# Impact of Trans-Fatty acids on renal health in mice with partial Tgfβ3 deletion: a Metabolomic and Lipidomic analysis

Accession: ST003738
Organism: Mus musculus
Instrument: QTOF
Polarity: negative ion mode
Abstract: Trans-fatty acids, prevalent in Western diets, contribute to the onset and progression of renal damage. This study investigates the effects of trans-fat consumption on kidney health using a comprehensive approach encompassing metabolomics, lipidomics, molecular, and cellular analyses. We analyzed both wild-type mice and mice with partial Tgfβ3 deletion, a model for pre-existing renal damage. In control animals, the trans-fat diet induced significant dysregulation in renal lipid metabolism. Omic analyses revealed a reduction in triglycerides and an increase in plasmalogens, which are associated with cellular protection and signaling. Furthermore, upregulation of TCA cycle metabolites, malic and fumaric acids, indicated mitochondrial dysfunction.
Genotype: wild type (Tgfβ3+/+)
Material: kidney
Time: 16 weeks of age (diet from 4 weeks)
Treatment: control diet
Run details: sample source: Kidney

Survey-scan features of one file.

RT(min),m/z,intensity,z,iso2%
32.59,560.979,1.7e3,-,-
32.59,353.899,1.1e3,-,-
32.59,113.941,1.1e3,-,-
32.61,608.807,1.6e3,-,-
32.61,688.758,1.1e3,-,-
32.61,274.992,1.1e3,-,-
32.61,324.990,1.0e3,-,-
32.61,624.762,1.0e3,-,-
32.62,191.931,2.8e3,-,-
32.62,483.856,1.4e3,-,-
32.62,618.771,1.2e3,-,-
32.62,754.738,1.2e3,-,-
32.62,395.897,1.1e3,-,-
32.62,686.756,1.1e3,-,-
32.62,594.838,1.0e3,-,-
32.64,349.903,2.9e3,1,-
32.64,540.820,2.5e3,-,-
32.64,404.848,2.2e3,-,-
32.64,512.872,2.0e3,-,-
32.64,610.975,1.8e3,-,-
32.64,481.855,1.7e3,-,-
32.64,334.868,1.5e3,-,-
32.64,354.980,1.4e3,-,-
32.64,363.883,1.2e3,-,-
32.64,670.778,1.2e3,-,-
32.66,96.939,1.9e3,-,-
32.66,380.922,1.5e3,-,-
32.66,57.962,1.5e3,-,-
32.66,460.985,1.5e3,-,-
32.66,147.893,1.3e3,-,-
32.67,333.077,2.6e3,-,-
32.67,203.973,2.6e3,-,-
32.67,170.911,2.3e3,-,-
32.67,175.910,1.7e3,-,-
32.67,304.983,1.6e3,-,-
32.67,173.963,1.4e3,-,-
32.67,128.932,1.3e3,-,-
32.67,255.067,1.3e3,-,-
32.67,576.972,1.3e3,-,-
32.67,270.981,1.1e3,-,-
32.67,94.995,1.0e3,-,-
32.69,151.040,3.4e3,-,-
32.69,135.046,2.5e3,-,-
32.69,126.936,2.0e3,-,-
32.69,348.097,1.9e3,-,-
32.69,742.953,1.7e3,-,-
32.69,510.981,1.5e3,-,-
32.69,147.011,1.5e3,-,-
32.69,474.980,1.4e3,-,-
32.69,424.984,1.3e3,-,-
32.69,494.031,1.3e3,-,-
32.69,524.975,1.2e3,-,-
32.69,344.864,1.0e3,-,-
32.71,253.919,3.7e3,-,-
32.71,466.036,3.2e3,1,-
32.71,306.910,2.1e3,-,-
32.71,466.824,2.1e3,-,-
32.71,227.072,1.9e3,-,-
32.71,272.959,1.6e3,-,-
32.71,602.791,1.5e3,-,-
32.71,56.944,1.5e3,-,-
32.71,137.025,1.4e3,-,-
32.71,534.806,1.2e3,-,-
32.71,285.939,1.2e3,-,-
32.71,404.977,1.1e3,-,-
32.71,294.881,1.1e3,-,-
32.71,212.048,1.1e3,-,-
32.71,412.981,1.1e3,-,-
32.71,604.793,1.0e3,-,-
32.72,388.874,3.7e3,-,-
32.72,166.994,3.3e3,-,-
32.72,390.005,3.1e3,-,-
32.72,163.925,2.8e3,-,-
32.72,319.889,2.7e3,-,-
32.72,434.871,2.5e3,-,-
32.72,372.900,2.3e3,-,-
32.72,437.815,2.3e3,-,-
32.72,276.896,2.3e3,-,-
32.72,178.950,2.2e3,-,-
32.72,290.934,2.1e3,-,-
32.72,456.861,2.0e3,-,-
32.72,199.900,2.0e3,-,-
32.72,440.886,2.0e3,-,-
32.72,450.845,1.9e3,-,-
32.72,86.977,1.8e3,-,-
32.72,165.938,1.8e3,-,-
32.72,586.820,1.7e3,-,-
32.72,524.848,1.6e3,-,-
32.72,232.892,1.6e3,-,-
32.72,480.819,1.5e3,-,-
32.72,267.934,1.5e3,-,-
32.72,310.860,1.5e3,-,-
32.72,508.874,1.5e3,-,-
32.72,468.825,1.5e3,-,-
32.72,318.893,1.4e3,-,-
32.72,308.906,1.3e3,-,-
32.72,592.835,1.2e3,-,-
32.72,554.035,1.1e3,-,-
32.72,654.805,1.0e3,-,-
32.72,1049.935,1.0e3,-,-
32.74,206.973,3.5e3,-,-
32.74,310.931,3.3e3,-,-
32.74,164.928,2.8e3,-,-
32.74,191.946,2.6e3,-,-
32.74,378.919,2.3e3,-,-
32.74,208.984,1.7e3,-,-
32.74,482.813,1.7e3,-,-
32.74,123.005,1.5e3,-,-
32.74,275.903,1.3e3,-,-
32.74,505.804,1.3e3,-,-
32.74,353.854,1.2e3,-,-
32.74,421.839,1.1e3,-,-
32.74,318.086,1.1e3,-,-
32.76,162.983,2.8e3,-,-
32.76,524.042,2.3e3,-,-
32.76,406.860,2.3e3,-,-
32.76,209.926,2.2e3,-,-
32.76,170.871,2.0e3,-,-
32.76,220.982,1.8e3,-,-
32.76,143.940,1.8e3,-,-
32.76,130.888,1.7e3,-,-
32.76,514.013,1.6e3,-,-
32.76,393.115,1.5e3,-,-
32.76,605.158,1.3e3,-,-
32.76,299.932,1.2e3,-,-
32.76,511.824,1.1e3,-,-
32.77,456.008,3.4e3,-,-
32.77,469.987,2.0e3,-,-
32.77,68.996,1.8e3,-,-
32.77,263.868,1.6e3,-,-
32.77,480.016,1.6e3,-,-
32.77,264.965,1.5e3,-,-
32.77,392.886,1.4e3,-,-
32.77,428.978,1.2e3,-,-
32.77,166.923,1.2e3,-,-
32.77,303.861,1.1e3,-,-
32.77,662.089,1.1e3,-,-
32.77,840.956,1.1e3,-,-
32.79,262.858,3.6e3,-,-
32.79,218.868,3.5e3,-,-
32.79,173.871,3.5e3,-,-
32.79,485.140,2.8e3,1,-
32.79,129.880,2.7e3,-,-
32.79,309.963,2.6e3,-,-
32.79,373.954,2.5e3,-,-
32.79,144.992,2.3e3,-,-
32.79,458.003,2.2e3,-,-
32.79,244.985,2.2e3,-,-
32.79,122.931,1.9e3,-,-
32.79,338.985,1.7e3,-,-
32.79,137.900,1.7e3,-,-
32.79,172.867,1.6e3,-,-
32.79,378.981,1.6e3,-,-
32.79,375.843,1.5e3,-,-
32.79,459.958,1.4e3,-,-
32.79,350.861,1.2e3,-,-
32.79,118.944,1.2e3,-,-
32.79,652.064,1.2e3,-,-
32.79,195.948,1.1e3,-,-
32.79,305.866,1.1e3,-,-
32.79,532.014,1.1e3,-,-
32.79,215.867,1.1e3,-,-
32.79,116.898,1.1e3,-,-
32.79,416.847,1.0e3,-,-
32.79,472.969,1.0e3,-,-
32.81,420.841,3.8e3,-,-
32.81,194.989,3.7e3,-,-
32.81,160.842,3.0e3,-,-
32.81,162.839,2.9e3,-,-
32.81,174.878,2.7e3,-,-
32.81,129.867,2.0e3,-,-
32.81,254.933,1.5e3,-,-
32.81,366.905,1.5e3,-,-
32.81,328.955,1.2e3,-,-
32.81,123.878,1.2e3,-,-
32.81,375.951,1.1e3,-,-
32.81,447.975,1.0e3,-,-
32.82,512.974,1.8e3,-,-
32.82,294.986,1.7e3,-,-
32.82,154.991,1.6e3,-,-
32.82,170.988,1.4e3,-,-
32.82,626.969,1.4e3,-,-
32.82,462.977,1.4e3,-,-
32.82,488.828,1.4e3,-,-
32.82,172.991,1.4e3,-,-
32.82,293.987,1.3e3,-,-
32.82,147.963,1.2e3,-,-
32.82,296.989,1.1e3,-,-
32.82,119.932,1.1e3,-,-
32.82,229.917,1.1e3,-,-
32.82,303.883,1.0e3,-,-
32.82,371.900,1.0e3,-,-
32.82,722.953,1.0e3,-,-
32.84,316.948,3.3e3,-,-
32.84,228.990,3.3e3,-,-
32.84,328.984,2.4e3,-,-
32.84,129.976,1.8e3,-,-
32.84,225.897,1.4e3,-,-
32.84,61.989,1.3e3,-,-
32.84,308.980,1.2e3,-,-
32.84,439.887,1.1e3,-,-
32.86,142.993,3.5e3,-,-
32.86,231.990,3.2e3,-,-
32.86,562.970,1.9e3,-,-
32.86,344.979,1.7e3,-,-
32.86,710.968,1.2e3,-,-
32.86,588.897,1.1e3,-,-
32.87,196.921,1.2e3,-,-
32.89,542.966,3.7e3,-,-
32.89,824.944,1.6e3,-,-
32.89,452.921,1.4e3,-,-
32.89,762.955,1.4e3,-,-
32.89,756.955,1.2e3,-,-
32.89,812.952,1.1e3,-,-
32.89,624.963,1.1e3,-,-
32.89,393.171,1.0e3,-,-
32.89,104.954,1.0e3,-,-
32.91,444.972,3.6e3,-,-
32.91,645.962,2.9e3,-,-
32.91,384.935,1.9e3,-,-
32.91,662.963,1.8e3,-,-
32.91,806.956,1.1e3,-,-
32.92,592.963,3.0e3,-,-
32.92,845.949,2.9e3,-,-
32.92,406.854,2.0e3,-,-
32.92,612.966,1.9e3,-,-
32.92,666.835,1.2e3,-,-
32.92,500.975,1.2e3,-,-
32.92,250.145,1.0e3,-,-
32.92,892.943,1.0e3,-,-
32.94,595.965,2.3e3,-,-
32.94,776.959,1.8e3,-,-
32.94,181.992,1.3e3,-,-
32.94,598.852,1.3e3,-,-
32.96,676.966,1.6e3,-,-
32.96,826.956,1.6e3,-,-
32.96,532.865,1.1e3,-,-
32.97,188.939,2.3e3,-,-
32.97,800.956,1.6e3,-,-
32.97,674.956,1.2e3,-,-
32.97,668.837,1.2e3,-,-
32.97,294.981,1.2e3,-,-
32.97,88.934,1.1e3,-,-
33.01,474.834,3.2e3,-,-
33.01,726.963,2.2e3,-,-
33.01,876.952,1.3e3,-,-
33.01,956.962,1.2e3,-,-
33.02,724.952,1.3e3,-,-
33.02,842.947,1.2e3,-,-
33.04,895.945,2.5e3,-,-
33.04,148.939,1.6e3,-,-
33.04,610.807,1.6e3,-,-
33.04,795.719,1.6e3,-,-
33.06,325.904,1.4e3,-,-
33.07,446.905,1.4e3,-,-
33.07,746.780,1.3e3,-,-
33.07,690.750,1.2e3,-,-
33.07,614.802,1.0e3,-,-
33.09,326.878,2.2e3,-,-
33.09,408.844,1.6e3,-,-
33.09,592.901,1.4e3,-,-
33.09,138.891,1.3e3,-,-
33.09,492.907,1.2e3,-,-
33.11,342.854,3.9e3,-,-
33.11,692.750,1.1e3,-,-
33.11,756.737,1.0e3,-,-
33.12,147.893,1.7e3,-,-
33.12,344.857,1.5e3,-,-
33.12,546.816,1.4e3,-,-
33.12,742.890,1.3e3,-,-
33.12,393.894,1.1e3,-,-
33.14,106.926,1.8e3,-,-
33.14,88.945,1.8e3,-,-
33.14,678.795,1.6e3,-,-
33.14,542.905,1.5e3,-,-
33.14,132.934,1.4e3,-,-
33.14,464.878,1.4e3,-,-
33.14,339.865,1.2e3,-,-
33.14,328.875,1.1e3,-,-
33.14,410.841,1.1e3,-,-
33.14,473.837,1.0e3,-,-
33.16,188.933,2.2e3,-,-
33.16,680.793,1.3e3,-,-
33.16,758.736,1.1e3,-,-
33.17,330.897,2.0e3,-,-
33.17,692.894,1.3e3,-,-
33.19,476.832,3.0e3,-,-
33.19,1036.992,1.5e3,-,-
33.19,642.898,1.4e3,-,-
33.19,262.912,1.2e3,-,-
33.21,130.940,3.7e3,-,-
33.21,544.819,2.1e3,-,-
33.21,398.887,2.1e3,-,-
33.21,214.912,1.8e3,-,-
33.21,206.874,1.4e3,-,-
33.21,792.951,1.4e3,-,-
33.21,622.765,1.3e3,-,-
33.21,624.762,1.3e3,-,-
33.22,1023.976,2.1e3,-,-
33.22,612.806,1.5e3,-,-
33.22,390.873,1.4e3,-,-
33.22,806.968,1.1e3,-,-
33.22,682.789,1.1e3,-,-
33.24,260.916,2.5e3,-,-
33.24,478.829,1.7e3,-,-
33.24,120.897,1.2e3,-,-
33.24,208.870,1.1e3,-,-
33.26,136.894,1.6e3,-,-
33.26,458.861,1.3e3,-,-
33.26,792.887,1.2e3,-,-
33.27,148.918,3.3e3,-,-
33.27,257.919,1.4e3,-,-
33.27,842.885,1.1e3,-,-
33.29,692.957,1.9e3,-,-
33.31,642.960,2.7e3,-,-
33.31,351.904,2.3e3,-,-
33.31,173.962,1.9e3,-,-
33.31,712.960,1.4e3,-,-
33.32,139.891,2.7e3,-,-
33.36,203.973,3.3e3,-,-
33.36,175.910,1.7e3,-,-
33.36,143.943,1.3e3,-,-
33.37,485.859,1.1e3,-,-
33.39,203.941,3.7e3,-,-
33.39,206.942,3.2e3,-,-
33.39,174.908,3.0e3,-,-
33.39,172.909,1.8e3,-,-
33.39,376.927,1.7e3,-,-
33.39,390.905,1.4e3,-,-
33.39,1061.635,1.2e3,-,-
33.41,217.952,3.1e3,-,-
33.41,219.952,2.0e3,-,-
33.41,514.877,1.2e3,-,-
33.41,688.752,1.2e3,-,-
33.41,157.967,1.1e3,-,-
33.42,148.901,3.7e3,-,-
33.42,187.942,3.4e3,-,-
33.42,173.909,2.8e3,-,-
33.42,512.873,2.6e3,-,-
33.42,404.846,2.2e3,-,-
33.42,157.931,1.7e3,-,-
33.42,1075.616,1.5e3,-,-
33.42,686.753,1.3e3,-,-
33.44,231.931,3.9e3,1,-
33.44,200.940,3.6e3,-,-
33.44,186.934,3.5e3,-,-
33.44,349.903,3.1e3,-,-
33.44,170.911,2.8e3,-,-
33.44,481.856,2.5e3,-,-
33.44,380.922,2.5e3,-,-
33.44,178.911,2.1e3,-,-
33.44,141.890,1.7e3,-,-
33.44,97.946,1.7e3,-,-
33.44,353.900,1.7e3,-,-
33.44,620.766,1.5e3,-,-
33.44,658.803,1.5e3,-,-
33.44,486.791,1.4e3,-,-
33.44,874.942,1.3e3,-,-
33.44,485.853,1.3e3,-,-
33.44,363.882,1.3e3,-,-
33.44,471.835,1.2e3,-,-
33.44,656.806,1.1e3,-,-
33.44,395.899,1.1e3,-,-
33.46,526.851,2.6e3,-,-
33.46,483.855,2.4e3,-,-
33.46,57.962,1.9e3,-,-
33.46,539.896,1.5e3,-,-
33.46,479.862,1.2e3,-,-
33.46,672.779,1.1e3,-,-
33.47,188.945,2.8e3,-,-
33.47,334.866,2.6e3,-,-
33.47,534.805,2.6e3,-,-
33.47,470.818,2.2e3,-,-
33.47,602.787,2.1e3,-,-
33.47,303.912,1.8e3,-,-
33.47,618.761,1.8e3,-,-
33.47,308.906,1.8e3,-,-
33.47,536.806,1.7e3,-,-
33.47,586.818,1.7e3,-,-
33.47,666.763,1.5e3,-,-
33.47,56.944,1.4e3,-,-
33.47,732.743,1.3e3,-,-
33.47,502.852,1.3e3,-,-
33.47,272.960,1.2e3,-,-
33.47,140.995,1.2e3,-,-
33.47,538.805,1.2e3,-,-
33.47,234.887,1.1e3,-,-
33.47,816.705,1.1e3,-,-
33.49,434.870,3.1e3,-,-
33.49,388.874,2.8e3,-,-
33.49,318.891,2.6e3,-,-
33.49,163.978,2.6e3,-,-
33.49,983.993,2.5e3,-,-
33.49,452.846,2.4e3,-,-
33.49,511.828,2.3e3,-,-
33.49,596.780,2.2e3,-,-
33.49,232.893,2.1e3,-,-
33.49,86.976,2.1e3,-,-
33.49,70.999,1.9e3,-,-
33.49,664.768,1.7e3,-,-
